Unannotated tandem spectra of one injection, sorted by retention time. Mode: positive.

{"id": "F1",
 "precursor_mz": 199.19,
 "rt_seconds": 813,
 "peak_list": [[80.995, 62], [81.911, 56], [82.973, 91], [84.012, 79], [95.091, 41], [95.960, 40], [97.131, 67], [97.961, 48], [99.991, 82], [107.024, 42], [108.076, 56], [110.890, 89], [128.946, 53], [157.043, 67], [157.922, 1000], [181.003, 334], [182.186, 57], [186.986, 41]]}

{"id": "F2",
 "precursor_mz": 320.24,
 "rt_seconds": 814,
 "peak_list": [[155.015, 84], [172.874, 1000], [212.936, 67], [261.148, 114], [267.165, 418], [284.924, 506], [293.117, 42], [302.299, 263], [303.049, 43], [310.746, 85]]}

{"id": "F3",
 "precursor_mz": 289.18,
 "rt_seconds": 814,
 "peak_list": [[159.031, 92], [171.070, 81], [173.025, 96], [185.225, 46], [187.123, 95], [201.087, 43], [211.120, 279], [213.086, 130], [215.060, 50], [229.128, 858], [233.021, 891], [247.167, 140], [253.096, 56], [271.107, 1000]]}

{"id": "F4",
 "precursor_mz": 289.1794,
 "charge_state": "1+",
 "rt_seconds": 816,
 "peak_list": [[159.117, 81], [160.183, 48], [171.075, 60], [172.169, 78], [174.053, 68], [187.130, 42], [188.005, 64], [211.134, 83], [212.142, 233], [213.995, 54], [229.134, 301], [230.173, 872], [233.106, 343], [234.091, 783], [246.959, 42], [248.216, 101], [271.100, 313], [272.076, 1000]]}

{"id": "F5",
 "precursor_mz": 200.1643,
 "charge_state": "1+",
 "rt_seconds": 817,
 "peak_list": [[81.041, 71], [95.037, 64], [97.118, 48], [109.080, 57], [110.042, 159], [114.119, 67], [138.099, 55], [150.965, 107], [155.124, 162], [156.088, 358], [159.048, 494], [159.945, 480], [173.210, 40], [180.040, 60], [183.122, 1000], [183.955, 62]]}

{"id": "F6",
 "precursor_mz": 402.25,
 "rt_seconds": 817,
 "peak_list": [[200.992, 109], [232.112, 63], [233.071, 103], [253.229, 114], [277.228, 210], [293.049, 64], [295.275, 253], [300.361, 77], [307.233, 126], [313.297, 406], [331.270, 777], [349.105, 849], [358.282, 202], [366.882, 370], [375.006, 63], [377.999, 145], [384.130, 1000], [385.086, 341]]}

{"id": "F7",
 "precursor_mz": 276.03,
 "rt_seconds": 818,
 "peak_list": [[133.143, 67], [189.140, 47], [206.204, 49], [215.222, 331], [216.079, 168], [234.230, 83], [234.937, 1000], [247.140, 76], [257.737, 61], [258.263, 142], [259.168, 55], [266.165, 51]]}

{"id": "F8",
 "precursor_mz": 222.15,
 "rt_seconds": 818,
 "peak_list": [[95.122, 46], [97.870, 50], [109.958, 52], [139.949, 86], [161.124, 51], [163.100, 424], [177.159, 176], [178.166, 881], [179.796, 44], [180.923, 1000], [189.946, 127], [194.204, 488], [201.855, 634], [203.911, 609], [204.879, 48]]}

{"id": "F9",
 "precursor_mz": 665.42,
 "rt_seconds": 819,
 "peak_list": [[221.202, 220], [264.955, 184], [310.166, 168], [329.167, 167], [349.972, 181], [371.431, 122], [457.066, 168], [461.816, 187], [481.044, 189], [484.376, 169], [520.373, 148], [567.058, 208], [587.247, 136], [629.072, 584], [635.058, 204], [646.367, 209], [647.306, 1000], [647.877, 259]]}

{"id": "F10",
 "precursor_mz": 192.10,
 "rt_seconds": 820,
 "peak_list": [[119.015, 80], [119.933, 145], [146.032, 124], [147.946, 86], [150.018, 54], [150.868, 137], [164.027, 1000]]}

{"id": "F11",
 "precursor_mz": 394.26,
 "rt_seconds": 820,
 "peak_list": [[159.116, 47], [170.913, 41], [243.090, 53], [263.206, 69], [281.351, 49], [298.094, 115], [299.188, 187], [316.200, 792], [331.007, 50], [376.221, 1000], [384.965, 43]]}

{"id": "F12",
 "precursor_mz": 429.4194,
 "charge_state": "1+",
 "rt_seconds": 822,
 "peak_list": [[140.061, 1000], [141.148, 160], [290.273, 948], [291.266, 370], [315.980, 51], [344.332, 73], [345.407, 99], [357.216, 57], [377.210, 79], [387.455, 41], [395.039, 124], [412.064, 64], [413.165, 125]]}

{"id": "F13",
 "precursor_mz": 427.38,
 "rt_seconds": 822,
 "peak_list": [[129.069, 382], [148.946, 45], [269.035, 1000], [274.307, 85], [287.046, 524], [301.088, 173], [307.178, 42], [316.061, 45], [320.835, 51], [346.970, 57], [352.369, 73], [363.381, 62], [367.092, 54], [383.168, 71], [385.712, 60], [391.092, 91], [409.135, 171], [410.230, 66]]}

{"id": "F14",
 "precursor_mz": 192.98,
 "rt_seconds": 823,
 "peak_list": [[119.968, 87], [146.044, 80], [147.915, 59], [151.895, 1000], [164.042, 556], [165.084, 140], [174.905, 63]]}

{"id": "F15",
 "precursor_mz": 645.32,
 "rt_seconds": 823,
 "peak_list": [[285.818, 135], [332.782, 419], [388.025, 82], [547.338, 152], [550.989, 233], [569.251, 114], [574.288, 180], [591.828, 298], [592.492, 215], [601.241, 454], [615.034, 144], [627.066, 1000], [627.719, 91], [628.539, 144], [636.172, 125], [637.307, 259]]}

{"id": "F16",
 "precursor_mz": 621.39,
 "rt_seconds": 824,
 "peak_list": [[221.180, 782], [243.086, 202], [295.057, 340], [309.301, 427], [311.917, 225], [326.328, 208], [361.806, 849], [457.323, 204], [460.285, 184], [474.835, 380], [524.624, 319], [535.327, 284], [569.064, 249], [590.654, 1000], [593.628, 387], [603.332, 348], [604.326, 829], [612.859, 438]]}

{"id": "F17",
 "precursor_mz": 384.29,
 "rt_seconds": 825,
 "peak_list": [[260.941, 50], [321.018, 200], [348.097, 106], [366.094, 44], [367.076, 1000], [375.177, 48]]}

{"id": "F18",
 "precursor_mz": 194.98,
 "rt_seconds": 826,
 "peak_list": [[57.968, 45], [133.033, 46], [134.943, 213], [138.077, 71], [148.941, 53], [152.988, 65], [153.815, 1000], [177.109, 157], [183.163, 43]]}

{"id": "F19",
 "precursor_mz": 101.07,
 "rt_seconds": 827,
 "peak_list": [[59.906, 1000], [82.899, 111]]}

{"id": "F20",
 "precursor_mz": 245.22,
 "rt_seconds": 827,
 "peak_list": [[169.197, 51], [187.023, 141], [189.012, 70], [199.153, 114], [200.135, 1000], [202.912, 113], [204.208, 130], [224.075, 149], [227.044, 360], [228.108, 59], [230.278, 51], [232.896, 60]]}

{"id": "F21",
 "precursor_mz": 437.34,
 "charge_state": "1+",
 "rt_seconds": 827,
 "peak_list": [[278.936, 60], [310.155, 53], [363.243, 49], [383.388, 85], [391.010, 195], [392.023, 1000], [405.662, 51], [416.090, 43], [419.043, 101], [419.728, 65], [425.158, 101]]}

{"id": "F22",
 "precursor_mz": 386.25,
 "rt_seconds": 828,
 "peak_list": [[145.129, 76], [149.034, 142], [156.949, 130], [238.950, 142], [279.123, 201], [286.981, 292], [297.341, 136], [314.832, 422], [315.354, 304], [323.124, 160], [324.874, 113], [333.120, 64], [340.121, 222], [341.368, 401], [349.875, 438], [351.217, 484], [368.118, 776], [369.256, 1000]]}

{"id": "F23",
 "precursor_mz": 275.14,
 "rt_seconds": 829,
 "peak_list": [[215.252, 267], [216.768, 50], [257.047, 1000], [258.057, 173]]}

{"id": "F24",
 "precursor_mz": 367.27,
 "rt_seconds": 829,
 "peak_list": [[114.876, 125], [116.908, 538], [175.122, 1000], [221.096, 134], [229.123, 97], [232.987, 844], [237.765, 76], [251.176, 155], [284.206, 241], [289.218, 84], [307.171, 70], [309.936, 101], [312.990, 77], [321.049, 370], [322.190, 143], [326.282, 88], [330.948, 388], [349.127, 649]]}

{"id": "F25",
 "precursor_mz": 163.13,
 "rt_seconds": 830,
 "peak_list": [[72.918, 92], [90.987, 274], [100.995, 145], [105.121, 211], [107.040, 1000], [120.917, 337], [121.914, 699], [135.153, 223], [139.888, 77], [144.989, 608], [151.133, 150]]}

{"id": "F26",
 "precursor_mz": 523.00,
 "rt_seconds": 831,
 "peak_list": [[221.011, 190], [229.160, 316], [255.288, 156], [314.825, 233], [320.022, 201], [342.288, 147], [379.131, 323], [427.824, 222], [477.031, 204], [479.425, 280], [482.262, 376], [484.207, 158], [485.293, 217], [486.264, 219], [490.907, 160], [505.223, 425], [511.496, 573], [512.081, 1000]]}

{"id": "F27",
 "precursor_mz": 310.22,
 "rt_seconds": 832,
 "peak_list": [[140.173, 44], [186.066, 40], [225.912, 44], [228.087, 56], [242.240, 153], [252.038, 44], [265.237, 177], [269.028, 137], [274.304, 58], [278.279, 154], [282.235, 117], [292.121, 466], [293.023, 1000]]}

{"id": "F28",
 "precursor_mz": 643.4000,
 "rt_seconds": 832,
 "peak_list": [[207.180, 80], [242.968, 245], [310.052, 147], [328.340, 95], [353.277, 174], [361.194, 81], [397.255, 98], [432.196, 120], [458.490, 120], [468.249, 81], [515.485, 128], [585.378, 165], [591.171, 61], [601.541, 57], [607.108, 174], [613.319, 401], [626.394, 260], [634.883, 1000]]}

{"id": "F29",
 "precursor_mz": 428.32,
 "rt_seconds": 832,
 "peak_list": [[269.030, 137], [269.913, 57], [287.091, 124], [410.008, 67], [411.134, 1000]]}

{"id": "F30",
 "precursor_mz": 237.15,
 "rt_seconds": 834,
 "peak_list": [[131.103, 48], [135.010, 46], [149.028, 47], [159.090, 1000], [163.000, 80], [173.187, 56], [177.091, 322], [181.006, 264], [191.096, 65], [201.037, 57], [219.074, 447]]}

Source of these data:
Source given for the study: sea water
Instrument: TSQ Vantage (Thermo Scientific)
Sample: material: surface seawater; method: reverse phase LC, TSQ Vantage SRM, ESI; setting: coastal bay, surface water
Data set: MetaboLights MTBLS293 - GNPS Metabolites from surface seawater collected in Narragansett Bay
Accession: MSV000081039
